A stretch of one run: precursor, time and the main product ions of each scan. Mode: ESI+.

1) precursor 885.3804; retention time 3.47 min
147.0614, 94; 153.0889, 41; 157.0973, 95; 177.0541, 62; 185.0859, 62; 232.1044, 70; 260.1112, 74; 276.0966, 44; 282.0853, 42; 286.1512, 70; 307.1358, 47; 330.1469, 250; 331.1494, 41; 385.1768, 72; 701.2841, 42; 762.2274, 41; 868.3439, 41; 885.3762, 999

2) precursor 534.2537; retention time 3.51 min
125.0583, 258; 133.0620, 138; 143.0729, 550; 145.0971, 148; 173.0959, 299; 187.1134, 333; 191.1071, 264; 205.1240, 358; 209.1026, 126; 215.1054, 254; 233.1179, 390; 251.1273, 999; 252.1270, 201; 377.1547, 151; 395.1732, 148; 413.1884, 383; 414.1831, 148; 453.1734, 248

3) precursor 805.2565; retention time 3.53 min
129.0560, 157; 149.0570, 243; 153.0180, 120; 153.0584, 113; 179.0301, 243; 195.0645, 236; 252.1300, 108; 311.0930, 125; 312.0932, 145; 353.1137, 120; 479.1394, 194; 480.1341, 103; 495.1268, 103; 497.1460, 999; 498.1496, 150; 521.1364, 147; 625.1843, 130; 657.1938, 155

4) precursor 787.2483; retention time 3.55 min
85.0280, 125; 147.0639, 190; 153.0168, 157; 215.1104, 86; 264.0441, 91; 273.1485, 86; 279.0610, 130; 311.0918, 999; 312.0864, 157; 313.0787, 121; 325.1048, 81; 355.0819, 128; 479.1006, 121; 479.1364, 546; 480.1369, 187; 525.0043, 89; 547.1931, 84; 565.0469, 96

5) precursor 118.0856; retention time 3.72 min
117.0577, 114; 117.6228, 171; 118.0845, 999; 118.3539, 57

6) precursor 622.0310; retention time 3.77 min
169.0965, 76; 180.0499, 60; 191.0675, 76; 196.1099, 71; 201.1008, 73; 208.0766, 60; 245.9409, 91; 311.2046, 62; 317.0916, 91; 331.9556, 109; 367.0978, 73; 393.9651, 93; 396.1653, 65; 475.9915, 71; 477.9975, 78; 539.9963, 127; 553.6121, 62; 622.0347, 999

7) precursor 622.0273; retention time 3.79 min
133.1022, 71; 137.0977, 91; 145.0497, 81; 196.8036, 76; 263.0674, 74; 311.9350, 79; 317.0695, 103; 351.9745, 74; 365.1374, 143; 455.9959, 79; 521.1226, 79; 542.8839, 84; 544.6924, 79; 558.0316, 84; 559.8618, 91; 600.0151, 79; 619.3550, 86; 622.0283, 999

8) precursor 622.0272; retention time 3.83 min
177.0512, 107; 177.1209, 73; 249.1773, 76; 301.1129, 83; 309.0042, 69; 311.0930, 66; 329.1559, 76; 329.9805, 109; 331.9380, 95; 351.9647, 92; 365.1314, 85; 372.0295, 69; 383.1251, 88; 415.9272, 73; 440.1301, 76; 540.0169, 88; 559.0216, 85; 622.0315, 999

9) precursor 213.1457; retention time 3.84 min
85.0177, 77; 120.9768, 89; 126.9857, 72; 135.1152, 68; 143.9989, 177; 149.9438, 77; 150.0569, 93; 153.0824, 149; 154.9681, 121; 162.0083, 97; 170.1907, 68; 184.9657, 72; 195.1456, 85; 213.1474, 999

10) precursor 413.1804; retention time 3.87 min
107.0881, 122; 109.0218, 118; 149.0583, 118; 161.0598, 147; 177.0584, 122; 227.0923, 255; 252.1205, 157; 289.0908, 181; 305.1054, 122; 306.7477, 132; 316.1025, 171; 326.1112, 201; 347.8854, 118; 352.0891, 152; 360.8862, 137; 372.1269, 132; 411.3242, 118; 413.1751, 999

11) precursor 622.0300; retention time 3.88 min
97.0295, 54; 161.1322, 60; 165.0536, 60; 174.0313, 54; 209.0766, 56; 231.9809, 66; 286.9350, 62; 295.0355, 74; 307.0790, 92; 317.2105, 74; 323.6719, 62; 325.1157, 72; 370.1429, 56; 382.0973, 72; 383.6775, 58; 393.9754, 124; 540.0040, 58; 622.0292, 999

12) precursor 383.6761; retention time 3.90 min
159.1999, 21; 216.0673, 31; 225.0893, 23; 248.1085, 22; 255.0994, 20; 257.0870, 35; 266.1233, 24; 287.1266, 26; 294.1240, 37; 313.1369, 35; 360.2487, 21; 368.6756, 70; 369.6871, 34; 374.6710, 68; 375.0848, 29; 375.1720, 45; 375.6707, 22; 383.6770, 999

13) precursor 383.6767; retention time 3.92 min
152.0782, 38; 170.0586, 53; 176.0232, 31; 203.0704, 34; 206.0993, 63; 209.9779, 49; 243.1204, 32; 266.1361, 35; 267.1031, 34; 301.1436, 65; 313.1414, 65; 350.2061, 38; 354.6815, 34; 360.6761, 87; 369.6777, 70; 374.6667, 48; 375.1710, 49; 383.6759, 999

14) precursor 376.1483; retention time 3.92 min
130.0644, 395; 131.0689, 69; 165.0542, 45; 170.0595, 75; 179.0829, 49; 186.0704, 43; 237.0564, 55; 243.0756, 55; 268.2658, 40; 279.0645, 42; 288.0904, 60; 295.8795, 45; 329.1135, 42; 332.9143, 40; 345.0281, 54; 362.1477, 60; 370.3095, 55; 376.1525, 999

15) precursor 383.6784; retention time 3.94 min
130.0667, 268; 157.0562, 124; 158.0589, 92; 200.0298, 80; 270.1071, 108; 273.1430, 80; 278.1421, 112; 286.9863, 140; 292.0078, 80; 295.1281, 124; 327.0075, 92; 327.1077, 100; 330.1227, 176; 362.0182, 120; 368.6612, 164; 371.1361, 172; 374.6592, 136; 383.6750, 999

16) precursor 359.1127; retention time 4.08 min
162.0608, 219; 163.0735, 708; 172.9496, 250; 199.0965, 323; 221.1097, 323; 228.9863, 239; 267.0708, 302; 268.0738, 333; 270.0896, 375; 285.1720, 395; 298.0815, 999; 313.0886, 239; 314.0817, 271; 314.9354, 229; 326.0798, 905; 327.0528, 333; 329.0612, 291; 344.0947, 520

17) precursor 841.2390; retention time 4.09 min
103.0374, 95; 127.0394, 107; 145.0473, 77; 156.0678, 67; 163.0613, 58; 187.0616, 165; 307.0961, 62; 361.0537, 176; 362.0482, 84; 376.0796, 73; 391.1034, 999; 392.1093, 217; 461.5522, 60; 630.7339, 64; 631.2984, 56; 737.1548, 64; 819.0660, 56; 841.2294, 125

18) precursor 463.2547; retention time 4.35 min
127.0405, 177; 129.0636, 61; 133.1036, 73; 135.1188, 103; 151.0751, 170; 161.1313, 197; 179.1414, 156; 197.1523, 100; 253.1164, 60; 271.1221, 109; 287.1610, 92; 305.1750, 292; 306.1696, 83; 323.1858, 637; 324.1906, 95; 341.1964, 999; 342.1972, 82; 359.2036, 173

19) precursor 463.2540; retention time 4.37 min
96.0895, 90; 97.0189, 75; 127.0407, 122; 133.1026, 122; 161.1339, 167; 179.1427, 280; 193.1220, 78; 221.1545, 82; 226.1538, 73; 253.1093, 80; 287.1666, 127; 305.1803, 306; 323.1819, 711; 324.1932, 174; 341.1476, 82; 341.1945, 999; 342.1993, 297; 359.2111, 125

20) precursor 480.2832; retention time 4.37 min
83.0906, 104; 105.0214, 120; 107.0840, 116; 155.1060, 120; 197.1521, 108; 258.1944, 112; 266.9811, 116; 286.1461, 133; 303.0653, 108; 305.1830, 104; 323.1851, 228; 341.1956, 999; 342.2034, 286; 353.9992, 120; 359.2031, 120; 360.0447, 112; 383.1450, 141; 399.1957, 303

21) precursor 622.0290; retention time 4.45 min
227.9245, 88; 245.9407, 118; 247.9306, 74; 256.1481, 68; 265.1159, 82; 265.9579, 99; 286.1801, 68; 288.9395, 74; 309.9648, 90; 331.9500, 115; 464.8540, 82; 503.3094, 71; 521.6522, 71; 540.0043, 93; 553.3040, 74; 566.9770, 77; 578.9036, 123; 622.0261, 999

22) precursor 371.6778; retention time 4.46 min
163.0765, 137; 181.0429, 152; 242.1024, 142; 244.0844, 166; 255.0672, 157; 259.0295, 132; 271.0336, 122; 298.0495, 147; 302.9937, 186; 319.0413, 132; 327.1054, 171; 327.1610, 230; 331.6567, 132; 335.6683, 157; 340.1551, 132; 349.6654, 480; 350.1601, 127; 371.6757, 999

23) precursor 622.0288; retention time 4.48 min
129.0311, 80; 145.0475, 72; 149.0241, 64; 162.9230, 69; 189.1224, 109; 203.9703, 96; 209.0727, 72; 274.9272, 75; 329.9528, 80; 364.2040, 85; 395.1053, 165; 456.9822, 75; 521.8919, 83; 528.0507, 72; 536.2337, 72; 548.1609, 67; 575.2661, 69; 622.0240, 999

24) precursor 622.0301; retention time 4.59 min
124.0143, 67; 224.9857, 97; 228.0685, 80; 246.9112, 70; 267.9160, 80; 285.1109, 65; 287.9529, 70; 292.9585, 62; 332.9371, 105; 332.9994, 77; 435.1397, 67; 455.9775, 130; 486.8043, 65; 488.1978, 75; 527.9373, 92; 539.9890, 110; 541.0060, 72; 622.0281, 999

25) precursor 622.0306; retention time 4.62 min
161.1399, 53; 164.9681, 55; 194.0878, 70; 212.9318, 91; 243.9380, 53; 245.9444, 99; 305.1443, 70; 306.1755, 66; 342.9093, 53; 345.1076, 106; 352.9328, 66; 370.9659, 57; 418.8509, 53; 470.1885, 87; 475.9712, 53; 551.0651, 53; 567.9029, 91; 622.0303, 999

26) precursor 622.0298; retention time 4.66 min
145.0553, 67; 229.0977, 62; 243.9331, 96; 324.0979, 72; 349.9556, 101; 350.8835, 62; 365.1389, 62; 374.9087, 72; 393.9784, 72; 475.9842, 82; 477.9909, 113; 490.3635, 77; 508.0753, 65; 539.9999, 130; 556.0281, 82; 558.0141, 65; 558.8964, 74; 622.0276, 999

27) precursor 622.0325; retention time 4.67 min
214.9914, 75; 226.9487, 96; 250.9106, 81; 287.9602, 93; 293.1670, 75; 301.0889, 81; 323.1922, 78; 393.9517, 75; 422.7118, 81; 448.7098, 78; 525.1829, 93; 545.2827, 147; 548.5201, 111; 554.9391, 78; 563.9144, 81; 577.1725, 84; 619.3162, 135; 622.0326, 999

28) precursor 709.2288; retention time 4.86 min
205.1285, 30; 243.0712, 24; 285.0355, 26; 337.1070, 565; 338.1097, 108; 339.1218, 49; 365.0679, 91; 378.9057, 29; 386.0847, 24; 395.0136, 31; 395.1109, 999; 396.0757, 55; 396.1116, 177; 408.8635, 27; 418.8911, 27; 578.1642, 50; 648.1178, 24; 709.2212, 31

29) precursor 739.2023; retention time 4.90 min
229.0567, 25; 337.0993, 22; 346.0993, 41; 346.1251, 30; 365.0588, 78; 365.1028, 181; 367.0795, 68; 367.1862, 27; 368.0850, 27; 394.2455, 30; 394.3106, 27; 395.0404, 49; 395.1104, 999; 396.1131, 149; 397.1206, 116; 398.1269, 45; 523.0058, 24; 737.2199, 33

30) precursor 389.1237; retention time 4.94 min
79.0252, 134; 166.0673, 77; 186.0667, 68; 197.9395, 101; 241.0560, 74; 252.8717, 77; 257.0193, 74; 263.1807, 83; 298.0631, 131; 310.8411, 68; 314.0646, 65; 344.0530, 74; 344.8854, 137; 359.0166, 89; 359.0758, 404; 359.1262, 92; 365.0759, 89; 389.1196, 999

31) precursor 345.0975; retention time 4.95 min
86.0962, 18; 108.0226, 17; 171.0335, 20; 179.0024, 21; 185.0572, 19; 259.0612, 45; 284.0685, 64; 285.0733, 52; 297.0421, 24; 311.6961, 27; 312.0683, 138; 313.0681, 84; 314.0605, 36; 327.2801, 21; 329.0715, 29; 330.0687, 55; 343.1167, 165; 345.0974, 999

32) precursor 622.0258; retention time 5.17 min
125.0610, 54; 214.9286, 54; 228.9126, 74; 290.0077, 56; 302.1030, 92; 354.9310, 68; 367.0867, 86; 380.8475, 59; 415.9738, 56; 478.0154, 72; 478.8168, 54; 484.8538, 59; 523.9645, 79; 539.9992, 198; 579.1072, 74; 618.9564, 59; 619.3652, 61; 622.0291, 999

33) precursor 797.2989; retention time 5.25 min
395.0756, 134; 395.1667, 999; 395.7506, 11; 396.0798, 63; 396.1712, 120; 397.0825, 15; 397.1710, 25; 410.1004, 47; 424.9976, 14; 425.1223, 633; 426.1243, 140; 609.1577, 18; 790.8973, 11

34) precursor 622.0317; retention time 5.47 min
245.9306, 80; 247.9370, 68; 295.1575, 58; 306.9129, 55; 331.9613, 58; 340.0565, 58; 340.9594, 65; 365.1377, 70; 393.9734, 103; 461.8498, 73; 490.1029, 73; 531.1072, 63; 552.3842, 70; 555.7260, 70; 555.8209, 60; 558.0457, 65; 563.0764, 75; 622.0290, 999

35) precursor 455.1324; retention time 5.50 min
90.9749, 100; 120.0569, 93; 128.1525, 150; 140.0676, 139; 225.1249, 123; 264.9617, 120; 296.1065, 96; 298.9394, 96; 318.9254, 116; 357.8209, 127; 366.9229, 158; 413.1408, 108; 425.0790, 239; 426.1078, 150; 437.1734, 127; 440.1218, 120; 441.1183, 131; 455.1359, 999

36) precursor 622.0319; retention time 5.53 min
174.8803, 73; 209.0472, 76; 210.9209, 90; 269.9419, 62; 289.9456, 62; 331.9634, 62; 337.1135, 129; 359.0667, 64; 394.8807, 95; 411.9830, 64; 472.8001, 62; 474.7986, 106; 478.0117, 73; 502.8520, 92; 575.9560, 62; 580.0029, 62; 620.2873, 73; 622.0313, 999

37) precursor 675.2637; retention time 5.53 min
304.9001, 99; 337.1013, 90; 400.8345, 81; 402.1792, 78; 455.1680, 78; 469.1870, 78; 472.1694, 96; 473.1864, 107; 517.2129, 78; 573.2362, 308; 574.2336, 197; 575.2388, 168; 602.8026, 90; 633.2557, 999; 634.2693, 444; 635.2599, 195; 646.2703, 90; 675.2681, 984

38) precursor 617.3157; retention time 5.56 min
111.0435, 367; 129.0544, 191; 141.0888, 132; 180.0386, 132; 187.0970, 372; 188.1017, 137; 220.9245, 127; 227.1246, 284; 245.1434, 171; 331.9599, 137; 337.1000, 127; 373.1804, 338; 409.9058, 191; 432.8419, 132; 512.1257, 137; 531.3655, 137; 571.9084, 127; 617.3159, 999

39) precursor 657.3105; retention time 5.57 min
166.0214, 19; 187.1003, 55; 209.0764, 35; 227.0897, 70; 227.1262, 27; 245.1390, 43; 246.1514, 22; 359.1207, 29; 413.1480, 37; 413.1800, 132; 414.1710, 30; 453.2069, 88; 454.2219, 22; 547.0812, 21; 586.8365, 22; 614.9932, 28; 637.3754, 20; 657.3089, 999

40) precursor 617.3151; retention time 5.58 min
141.0952, 106; 147.0735, 137; 169.0851, 296; 187.0993, 752; 212.1296, 164; 227.1305, 190; 227.7905, 115; 245.1380, 234; 245.9507, 239; 258.9346, 119; 354.8931, 93; 373.1915, 491; 373.9732, 199; 403.0856, 97; 433.9832, 133; 559.2770, 261; 580.2103, 97; 617.3163, 999

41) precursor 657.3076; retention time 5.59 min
151.0723, 15; 169.0886, 25; 187.1007, 12; 209.0815, 15; 227.0899, 42; 227.1268, 24; 245.1353, 29; 267.1194, 29; 282.7194, 13; 339.2599, 17; 375.2032, 12; 413.1782, 160; 414.1805, 42; 453.2093, 22; 561.2769, 12; 596.7606, 12; 619.3247, 19; 657.3094, 999

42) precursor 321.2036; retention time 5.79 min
84.9579, 62; 174.0351, 60; 184.9855, 65; 192.0418, 68; 245.0674, 95; 251.1156, 52; 253.0865, 60; 262.9338, 62; 275.1253, 49; 281.0796, 92; 281.3525, 76; 282.0891, 52; 296.8867, 52; 300.0944, 114; 309.9596, 103; 314.1520, 65; 314.9145, 43; 321.2024, 999

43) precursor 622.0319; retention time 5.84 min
168.9387, 52; 220.9478, 87; 267.9265, 60; 268.9246, 44; 269.9099, 48; 289.9453, 52; 334.0398, 44; 337.1089, 73; 351.9568, 46; 352.3228, 56; 365.1300, 52; 374.9114, 52; 390.8885, 44; 413.9917, 72; 434.1664, 50; 476.0047, 44; 596.8355, 77; 622.0285, 999

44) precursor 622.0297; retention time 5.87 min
127.0433, 61; 229.9101, 46; 290.9294, 103; 301.0070, 63; 329.9519, 57; 337.1038, 109; 357.0147, 57; 393.9806, 93; 396.2930, 88; 498.9159, 59; 518.8168, 50; 540.0212, 76; 561.8909, 53; 582.2393, 59; 583.0824, 59; 590.8051, 61; 618.3586, 50; 622.0297, 999

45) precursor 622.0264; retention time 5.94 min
186.9633, 82; 243.9461, 92; 270.0765, 96; 329.9573, 171; 337.0972, 103; 341.9380, 85; 365.9770, 78; 463.9592, 135; 467.8243, 107; 494.0151, 78; 530.7647, 78; 540.0050, 167; 558.0115, 124; 559.0323, 89; 560.1965, 78; 587.5856, 117; 609.4642, 82; 622.0277, 999

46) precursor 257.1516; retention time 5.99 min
123.1160, 70; 160.9989, 67; 161.0588, 101; 164.0443, 74; 189.0518, 108; 202.0250, 96; 202.0524, 77; 205.0497, 322; 216.0448, 70; 217.0528, 149; 220.0228, 70; 226.0370, 67; 229.0517, 360; 230.0599, 183; 234.0477, 108; 241.0518, 137; 244.0809, 86; 257.1519, 999

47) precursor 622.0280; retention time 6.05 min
128.9526, 79; 130.0406, 92; 232.9287, 82; 287.9438, 108; 351.9622, 158; 410.9329, 99; 437.1960, 128; 463.8203, 95; 476.8372, 125; 477.9973, 138; 484.9978, 85; 486.8622, 89; 540.0065, 138; 540.0363, 85; 553.0292, 112; 558.0124, 105; 601.0355, 95; 622.0255, 999

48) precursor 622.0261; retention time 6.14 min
169.0530, 156; 220.9298, 99; 247.9358, 102; 249.9682, 111; 272.9341, 83; 331.9519, 124; 350.8890, 86; 351.0654, 80; 362.8827, 83; 366.1373, 86; 387.3846, 80; 393.9637, 102; 403.0124, 89; 454.0337, 83; 460.0744, 99; 520.8250, 95; 562.1826, 108; 622.0278, 999

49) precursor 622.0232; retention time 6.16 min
90.9772, 74; 160.0332, 99; 169.0509, 62; 207.0714, 68; 289.9239, 65; 295.8868, 59; 316.0216, 62; 331.0999, 65; 332.0125, 79; 350.8718, 88; 390.1423, 74; 393.9720, 71; 420.9897, 65; 455.9821, 68; 457.1357, 71; 539.9942, 76; 559.0602, 76; 622.0295, 999

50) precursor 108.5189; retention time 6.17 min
86.5031, 39; 96.0099, 121; 97.5111, 56; 98.5126, 999; 100.3180, 75

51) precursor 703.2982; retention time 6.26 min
483.1734, 67; 484.1684, 81; 497.1820, 140; 498.1907, 104; 558.2086, 46; 629.2263, 42; 630.2285, 73; 631.2277, 50; 657.2564, 155; 658.2623, 111; 659.2524, 91; 661.2665, 42; 685.2822, 101; 686.2896, 38; 699.3558, 85; 700.3619, 174; 701.3713, 46; 703.2956, 999

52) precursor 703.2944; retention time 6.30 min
128.9539, 76; 226.8217, 82; 464.2556, 90; 497.1778, 119; 515.1868, 73; 532.0156, 71; 536.8489, 79; 553.0403, 85; 556.1950, 104; 558.1880, 121; 574.2185, 147; 578.0302, 76; 630.2341, 147; 647.2750, 76; 657.2601, 73; 658.2773, 141; 687.2936, 76; 703.2991, 999

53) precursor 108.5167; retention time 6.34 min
87.0062, 150; 96.0110, 275; 97.5119, 55; 98.5122, 999; 104.7106, 110; 105.5143, 118; 107.0164, 138

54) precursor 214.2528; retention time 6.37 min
81.0696, 81; 83.0231, 56; 84.9563, 56; 85.1031, 100; 131.9317, 66; 135.0036, 66; 143.9981, 62; 148.9420, 56; 162.0033, 184; 180.0183, 87; 185.0215, 97; 193.0570, 106; 195.1397, 69; 202.7943, 78; 214.2504, 999

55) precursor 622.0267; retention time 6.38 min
133.9707, 74; 185.9258, 80; 185.9465, 163; 241.9424, 74; 250.9772, 83; 280.9079, 86; 291.0848, 89; 331.9518, 77; 351.9704, 77; 381.1039, 115; 430.9169, 80; 432.9325, 74; 469.1750, 109; 487.0020, 80; 501.2226, 77; 526.4407, 106; 573.9921, 124; 622.0311, 999

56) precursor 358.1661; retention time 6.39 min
85.0271, 71; 101.0682, 74; 134.9716, 77; 144.9793, 63; 190.0041, 80; 193.1546, 66; 196.1072, 80; 215.1161, 80; 288.9205, 123; 293.0595, 166; 294.0622, 83; 301.9049, 68; 306.9068, 94; 311.0652, 108; 325.8750, 68; 353.1587, 77; 353.2770, 86; 358.1698, 999

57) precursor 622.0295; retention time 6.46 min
158.9640, 74; 198.9756, 87; 222.1122, 93; 247.9381, 135; 265.9457, 96; 287.1311, 90; 297.2474, 77; 302.9301, 100; 332.8205, 103; 350.8965, 93; 353.9536, 90; 382.0720, 84; 415.9623, 71; 455.9821, 112; 465.0822, 90; 535.3901, 84; 582.8687, 112; 622.0281, 999

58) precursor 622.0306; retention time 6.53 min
181.1144, 71; 268.9926, 65; 279.0180, 65; 287.9427, 65; 290.9283, 79; 330.8096, 77; 365.1391, 102; 427.0473, 82; 432.8997, 79; 506.9176, 68; 528.4765, 77; 539.9995, 77; 540.9794, 74; 556.0162, 68; 577.0688, 82; 619.2252, 170; 619.2825, 97; 622.0293, 999

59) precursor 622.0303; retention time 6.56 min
172.0335, 77; 208.9293, 77; 210.8869, 77; 229.9836, 86; 272.9394, 83; 283.0293, 92; 288.9307, 83; 322.2095, 80; 326.8453, 89; 332.9435, 77; 393.9633, 107; 539.5193, 89; 539.9817, 80; 558.0199, 86; 572.7449, 104; 619.2879, 74; 620.2368, 122; 622.0290, 999

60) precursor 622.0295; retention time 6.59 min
131.9754, 71; 212.0049, 68; 268.9853, 100; 286.9377, 71; 309.9477, 74; 355.0773, 94; 365.1134, 86; 372.9720, 80; 475.9954, 114; 477.9813, 74; 504.7338, 83; 515.0876, 74; 540.0082, 103; 542.7786, 86; 550.8162, 88; 574.8397, 86; 619.2841, 240; 622.0284, 999

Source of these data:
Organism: Citrus sinensis
Instrument: maXis 4G
Preparation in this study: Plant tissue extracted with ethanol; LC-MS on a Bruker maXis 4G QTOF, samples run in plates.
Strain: Hamlin
Genotype: rootstock: Swingle
Hlb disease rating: 1
Material: Leaf
Health: Survivor
Dataset: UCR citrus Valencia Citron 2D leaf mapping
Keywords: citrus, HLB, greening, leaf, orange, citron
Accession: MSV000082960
